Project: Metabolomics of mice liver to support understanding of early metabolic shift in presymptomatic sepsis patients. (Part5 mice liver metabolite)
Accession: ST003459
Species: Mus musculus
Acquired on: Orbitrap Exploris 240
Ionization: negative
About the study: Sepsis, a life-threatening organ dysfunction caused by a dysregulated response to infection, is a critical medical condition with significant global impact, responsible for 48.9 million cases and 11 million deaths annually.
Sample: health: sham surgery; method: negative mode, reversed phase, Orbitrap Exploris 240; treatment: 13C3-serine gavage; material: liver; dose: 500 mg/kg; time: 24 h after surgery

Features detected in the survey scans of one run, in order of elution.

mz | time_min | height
177.913 | 1.60 | 1.1e5
259.876 | 1.60 | 1.1e5
159.011 | 1.60 | 7.0e4
390.870 | 1.60 | 6.1e4
179.910 | 1.60 | 4.6e4
125.018 | 1.61 | 1.9e5
207.051 | 1.61 | 1.2e5
228.081 | 1.61 | 1.0e5
331.916 | 1.63 | 5.2e4
123.902 | 1.64 | 1.1e5
257.819 | 1.64 | 9.1e4
257.914 | 1.64 | 6.6e4
116.929 | 1.65 | 1.8e5
219.845 | 1.66 | 1.9e5
255.822 | 1.66 | 1.1e5
195.811 | 1.66 | 1.0e5
199.805 | 1.66 | 6.7e4
221.843 | 1.67 | 1.3e5
197.808 | 1.69 | 1.2e5
100.934 | 1.70 | 3.4e5
129.936 | 1.70 | 2.5e5
161.850 | 1.70 | 2.1e5
163.847 | 1.70 | 2.1e5
219.863 | 1.70 | 1.7e5
238.875 | 1.70 | 1.3e5
129.867 | 1.70 | 1.2e5
189.871 | 1.70 | 1.2e5
173.926 | 1.70 | 1.1e5
213.873 | 1.70 | 1.1e5
144.923 | 1.70 | 1.1e5
293.885 | 1.70 | 9.8e4
148.879 | 1.70 | 8.7e4
123.878 | 1.70 | 8.4e4
265.890 | 1.70 | 8.2e4
228.846 | 1.70 | 8.2e4
275.919 | 1.70 | 7.9e4
143.884 | 1.70 | 7.2e4
85.947 | 1.70 | 6.8e4
283.856 | 1.70 | 6.5e4
119.908 | 1.70 | 6.4e4
165.844 | 1.70 | 6.3e4
141.913 | 1.70 | 5.7e4
210.879 | 1.70 | 4.9e4
230.843 | 1.70 | 4.8e4
240.872 | 1.70 | 4.6e4
145.881 | 1.70 | 4.6e4
116.929 | 1.71 | 2.6e5
187.874 | 1.71 | 1.8e5
199.899 | 1.71 | 1.6e5
153.913 | 1.71 | 1.4e5
223.902 | 1.71 | 1.2e5
248.904 | 1.71 | 8.1e4
252.916 | 1.71 | 7.5e4
102.934 | 1.71 | 6.8e4
242.887 | 1.71 | 5.2e4
163.941 | 1.72 | 1.8e5
123.902 | 1.72 | 1.7e5
511.793 | 1.72 | 1.2e5
179.936 | 1.72 | 1.2e5
465.787 | 1.72 | 1.0e5
133.907 | 1.72 | 9.9e4
656.715 | 1.72 | 8.0e4
101.941 | 1.74 | 1.3e5
303.913 | 1.74 | 8.2e4
91.912 | 1.74 | 7.6e4
352.853 | 1.74 | 6.9e4
220.909 | 1.74 | 5.3e4
125.899 | 1.74 | 4.8e4
453.787 | 1.74 | 4.5e4
169.907 | 1.75 | 5.7e4
145.941 | 1.75 | 4.9e4
201.136 | 1.76 | 3.0e5
155.874 | 1.76 | 2.9e5
229.874 | 1.76 | 1.8e5
136.863 | 1.76 | 1.8e5
180.900 | 1.76 | 1.4e5
136.910 | 1.76 | 1.3e5
336.859 | 1.76 | 1.2e5
239.903 | 1.76 | 1.2e5
180.973 | 1.76 | 1.1e5
128.878 | 1.76 | 7.9e4
344.866 | 1.76 | 7.0e4
159.870 | 1.76 | 5.3e4
196.941 | 1.76 | 5.1e4
334.838 | 1.76 | 4.9e4
182.897 | 1.76 | 4.7e4
157.872 | 1.77 | 2.0e5
307.856 | 1.77 | 1.2e5
494.790 | 1.77 | 6.1e4
326.830 | 1.77 | 5.6e4
230.115 | 1.78 | 2.7e5
231.871 | 1.78 | 6.4e4
229.937 | 1.82 | 5.8e4
251.973 | 1.83 | 3.0e5
250.965 | 1.83 | 2.9e5
361.136 | 1.83 | 2.8e5
330.072 | 1.83 | 2.3e5
349.120 | 1.83 | 1.7e5
653.940 | 1.83 | 1.3e5
278.049 | 1.83 | 1.2e5
373.927 | 1.83 | 1.2e5
324.036 | 1.83 | 1.2e5
286.062 | 1.83 | 1.2e5
307.000 | 1.83 | 1.1e5
143.935 | 1.83 | 1.1e5
241.945 | 1.83 | 1.1e5
252.962 | 1.83 | 1.0e5
242.015 | 1.83 | 9.7e4
208.972 | 1.83 | 9.5e4
349.058 | 1.83 | 9.1e4
103.920 | 1.83 | 9.1e4
345.045 | 1.83 | 8.6e4
258.999 | 1.83 | 8.5e4
491.007 | 1.83 | 7.8e4
89.941 | 1.83 | 7.7e4
303.005 | 1.83 | 7.5e4
205.968 | 1.83 | 7.1e4
232.041 | 1.83 | 6.6e4
243.942 | 1.83 | 6.5e4
218.013 | 1.83 | 6.2e4
458.011 | 1.83 | 6.0e4
198.994 | 1.83 | 6.0e4
87.925 | 1.83 | 5.8e4
407.932 | 1.83 | 5.7e4
284.992 | 1.83 | 5.6e4
436.032 | 1.83 | 5.6e4
378.930 | 1.83 | 5.4e4
319.961 | 1.83 | 5.3e4
417.938 | 1.83 | 5.3e4
329.989 | 1.83 | 5.2e4
268.015 | 1.83 | 5.1e4
234.007 | 1.83 | 5.0e4
215.009 | 1.83 | 4.8e4
143.952 | 1.83 | 4.7e4
157.931 | 1.83 | 4.7e4
215.996 | 1.83 | 4.5e4
328.982 | 1.84 | 2.1e5
240.937 | 1.84 | 1.8e5
582.866 | 1.84 | 1.2e5
242.934 | 1.84 | 9.5e4
318.953 | 1.84 | 9.5e4
416.143 | 1.84 | 8.9e4
374.987 | 1.84 | 8.5e4
273.972 | 1.84 | 7.1e4
158.908 | 1.84 | 6.7e4
276.913 | 1.84 | 6.2e4
213.918 | 1.84 | 5.6e4
185.947 | 1.84 | 5.1e4
452.119 | 1.84 | 4.9e4
276.139 | 1.85 | 1.9e5
299.919 | 1.85 | 4.7e4
530.136 | 1.85 | 4.6e4
665.215 | 1.86 | 1.5e5
711.221 | 1.86 | 1.4e5
465.787 | 1.88 | 8.4e4
511.793 | 1.89 | 9.0e4
381.091 | 1.90 | 1.3e5
293.885 | 1.90 | 6.1e4
383.098 | 1.90 | 5.6e4
221.947 | 1.90 | 5.5e4
210.885 | 1.90 | 5.1e4
89.024 | 1.91 | 3.3e5
348.026 | 1.91 | 1.1e5
183.848 | 1.91 | 8.9e4
231.871 | 1.91 | 6.8e4
248.904 | 1.91 | 6.2e4
173.093 | 1.91 | 6.1e4
272.173 | 1.92 | 3.3e5
229.874 | 1.92 | 1.9e5
170.871 | 1.92 | 1.4e5
126.881 | 1.92 | 1.3e5
195.811 | 1.92 | 1.1e5
172.868 | 1.92 | 7.9e4
339.838 | 1.92 | 6.9e4
189.858 | 1.92 | 6.2e4
238.858 | 1.92 | 5.8e4
172.830 | 1.92 | 5.6e4
272.958 | 1.93 | 1.4e5
258.978 | 1.93 | 1.3e5
164.836 | 1.93 | 1.1e5
170.833 | 1.93 | 1.1e5
304.984 | 1.93 | 1.0e5
256.955 | 1.93 | 1.0e5
305.992 | 1.93 | 1.0e5
134.988 | 1.93 | 9.7e4
128.035 | 1.93 | 9.3e4
187.861 | 1.93 | 8.4e4
168.836 | 1.93 | 6.3e4
185.845 | 1.93 | 5.9e4
463.923 | 1.93 | 5.1e4
262.929 | 1.93 | 4.7e4
284.926 | 1.93 | 4.5e4
244.167 | 1.96 | 9.4e4
353.913 | 1.97 | 3.0e5
340.943 | 1.97 | 2.4e5
321.930 | 1.97 | 2.3e5
309.041 | 1.97 | 1.6e5
395.953 | 1.97 | 1.6e5
315.941 | 1.97 | 1.4e5
331.199 | 1.97 | 1.2e5
281.046 | 1.97 | 1.1e5
405.982 | 1.97 | 9.5e4
357.907 | 1.97 | 8.7e4
350.972 | 1.97 | 8.1e4
325.970 | 1.97 | 7.9e4
335.999 | 1.97 | 5.2e4
116.928 | 1.98 | 1.6e5
255.822 | 1.98 | 1.0e5
177.040 | 1.98 | 5.5e4
221.842 | 1.99 | 1.4e5
219.845 | 2.00 | 2.2e5
257.819 | 2.00 | 9.5e4
234.062 | 2.00 | 5.5e4
265.851 | 2.00 | 5.3e4
116.929 | 2.03 | 3.0e5
163.847 | 2.03 | 2.6e5
161.850 | 2.03 | 2.4e5
144.923 | 2.03 | 2.2e5
209.834 | 2.03 | 2.1e5
187.874 | 2.03 | 2.0e5
173.926 | 2.03 | 1.8e5
119.908 | 2.03 | 1.6e5
197.808 | 2.03 | 1.5e5
85.946 | 2.03 | 1.4e5
189.871 | 2.03 | 1.1e5
238.875 | 2.03 | 1.1e5
101.934 | 2.03 | 1.0e5
213.873 | 2.03 | 9.9e4
293.885 | 2.03 | 8.6e4
165.844 | 2.03 | 8.2e4
228.846 | 2.03 | 7.9e4
123.878 | 2.03 | 7.8e4
134.895 | 2.03 | 7.7e4
115.921 | 2.03 | 7.5e4
283.856 | 2.03 | 7.5e4
99.926 | 2.03 | 6.9e4
265.890 | 2.03 | 6.5e4
199.805 | 2.03 | 6.5e4
303.913 | 2.03 | 6.3e4
210.879 | 2.03 | 6.0e4
163.897 | 2.03 | 6.0e4
145.881 | 2.03 | 5.3e4
242.887 | 2.03 | 4.9e4
285.853 | 2.03 | 4.9e4
130.936 | 2.03 | 4.6e4
219.863 | 2.04 | 1.7e5
199.899 | 2.04 | 1.2e5
129.867 | 2.04 | 1.2e5
153.913 | 2.04 | 1.1e5
143.884 | 2.04 | 8.2e4
102.934 | 2.04 | 6.4e4
169.907 | 2.04 | 5.8e4
223.902 | 2.05 | 1.0e5
252.916 | 2.05 | 4.6e4
187.072 | 2.06 | 1.3e5
215.886 | 2.08 | 2.0e5
169.899 | 2.08 | 8.3e4
201.958 | 2.08 | 7.6e4
172.947 | 2.08 | 4.7e4
213.889 | 2.09 | 3.0e5
173.962 | 2.09 | 2.1e5
183.947 | 2.09 | 7.5e4
155.952 | 2.09 | 7.2e4
115.021 | 2.09 | 5.5e4
390.906 | 2.09 | 4.5e4
186.046 | 2.10 | 2.6e5
178.920 | 2.10 | 2.5e5
227.937 | 2.10 | 2.0e5
346.880 | 2.10 | 1.7e5
187.978 | 2.10 | 1.7e5
92.034 | 2.10 | 1.5e5
229.952 | 2.10 | 1.4e5
268.978 | 2.10 | 1.3e5
232.976 | 2.10 | 1.3e5
188.949 | 2.10 | 1.3e5
229.972 | 2.10 | 1.2e5
332.900 | 2.10 | 9.3e4
144.959 | 2.10 | 9.1e4
203.014 | 2.10 | 9.0e4
234.977 | 2.10 | 8.9e4
392.885 | 2.10 | 8.0e4
377.898 | 2.10 | 7.3e4
313.004 | 2.10 | 7.2e4
180.917 | 2.10 | 6.6e4
185.962 | 2.10 | 6.5e4
464.943 | 2.10 | 6.4e4
241.974 | 2.10 | 5.9e4
199.978 | 2.10 | 4.7e4
376.926 | 2.10 | 4.7e4
188.921 | 2.10 | 4.6e4
143.952 | 2.10 | 4.6e4
420.916 | 2.11 | 9.0e4
233.947 | 2.12 | 1.2e5
262.909 | 2.12 | 8.5e4
260.909 | 2.12 | 7.5e4
334.880 | 2.12 | 6.1e4
259.910 | 2.12 | 5.9e4
256.911 | 2.12 | 5.6e4
225.915 | 2.12 | 5.2e4
223.918 | 2.14 | 1.5e5
379.877 | 2.14 | 7.1e4
179.928 | 2.14 | 6.1e4
262.087 | 2.14 | 5.4e4
422.896 | 2.14 | 5.0e4
369.848 | 2.15 | 5.5e4
244.130 | 2.16 | 2.9e5
228.099 | 2.17 | 6.0e4
126.881 | 2.18 | 9.4e4
257.914 | 2.18 | 6.7e4
187.109 | 2.18 | 6.2e4
187.861 | 2.18 | 6.1e4
219.845 | 2.19 | 1.9e5
256.955 | 2.19 | 7.4e4
128.878 | 2.19 | 6.3e4
183.848 | 2.19 | 5.0e4
341.984 | 2.21 | 1.7e5
352.013 | 2.21 | 1.0e5
255.822 | 2.21 | 8.3e4
362.042 | 2.21 | 8.2e4
173.093 | 2.21 | 6.4e4
116.928 | 2.23 | 2.8e5
144.923 | 2.23 | 2.4e5
171.947 | 2.23 | 2.0e5
173.926 | 2.23 | 1.6e5
201.957 | 2.23 | 1.6e5
119.908 | 2.23 | 1.2e5
85.947 | 2.23 | 1.1e5
157.968 | 2.23 | 9.0e4
101.934 | 2.23 | 9.0e4
99.926 | 2.23 | 7.8e4
115.921 | 2.23 | 7.0e4
173.963 | 2.23 | 5.6e4
102.934 | 2.27 | 6.7e4
210.879 | 2.27 | 6.4e4
656.715 | 2.27 | 5.5e4
143.884 | 2.29 | 8.9e4
282.937 | 2.33 | 3.2e5
272.909 | 2.33 | 2.7e5
451.905 | 2.33 | 2.7e5
442.017 | 2.33 | 2.4e5
360.954 | 2.33 | 2.0e5
510.005 | 2.33 | 2.0e5
248.976 | 2.33 | 1.7e5
274.906 | 2.33 | 1.6e5
232.931 | 2.33 | 1.2e5
301.982 | 2.33 | 1.1e5
308.885 | 2.33 | 1.1e5
310.882 | 2.33 | 1.1e5
284.934 | 2.33 | 1.0e5
614.839 | 2.33 | 9.5e4
406.959 | 2.33 | 9.4e4
350.925 | 2.33 | 8.9e4
338.972 | 2.33 | 8.7e4
238.948 | 2.33 | 8.5e4
188.941 | 2.33 | 8.4e4
305.944 | 2.33 | 7.1e4
405.899 | 2.33 | 6.6e4
229.937 | 2.33 | 5.7e4
168.836 | 2.33 | 5.5e4
290.971 | 2.33 | 5.3e4
336.992 | 2.33 | 5.1e4
410.902 | 2.33 | 4.7e4
326.964 | 2.33 | 4.6e4
213.918 | 2.33 | 4.5e4
134.865 | 2.34 | 3.2e5
160.842 | 2.34 | 3.1e5
155.874 | 2.34 | 2.8e5
162.839 | 2.34 | 2.8e5
293.975 | 2.34 | 2.3e5
157.872 | 2.34 | 2.0e5
283.946 | 2.34 | 1.4e5
136.863 | 2.34 | 1.2e5
126.881 | 2.34 | 1.2e5
164.836 | 2.34 | 1.1e5
134.988 | 2.34 | 8.7e4
170.833 | 2.34 | 8.6e4
128.878 | 2.34 | 7.9e4
187.861 | 2.34 | 6.9e4
183.848 | 2.34 | 5.5e4
339.838 | 2.34 | 5.5e4
159.869 | 2.34 | 5.4e4
172.830 | 2.34 | 5.3e4
197.808 | 2.37 | 1.2e5
295.903 | 2.39 | 5.2e4
116.929 | 2.40 | 3.3e5
235.076 | 2.40 | 9.0e4
115.004 | 2.40 | 5.7e4
305.932 | 2.40 | 4.9e4
285.874 | 2.40 | 4.8e4
144.923 | 2.42 | 2.7e5
173.926 | 2.42 | 2.1e5
119.907 | 2.42 | 1.6e5
85.947 | 2.42 | 1.4e5
101.934 | 2.42 | 1.1e5
115.921 | 2.42 | 9.0e4
134.895 | 2.42 | 8.2e4
99.926 | 2.42 | 8.2e4
171.947 | 2.42 | 7.5e4
163.897 | 2.42 | 6.3e4
130.936 | 2.42 | 6.1e4
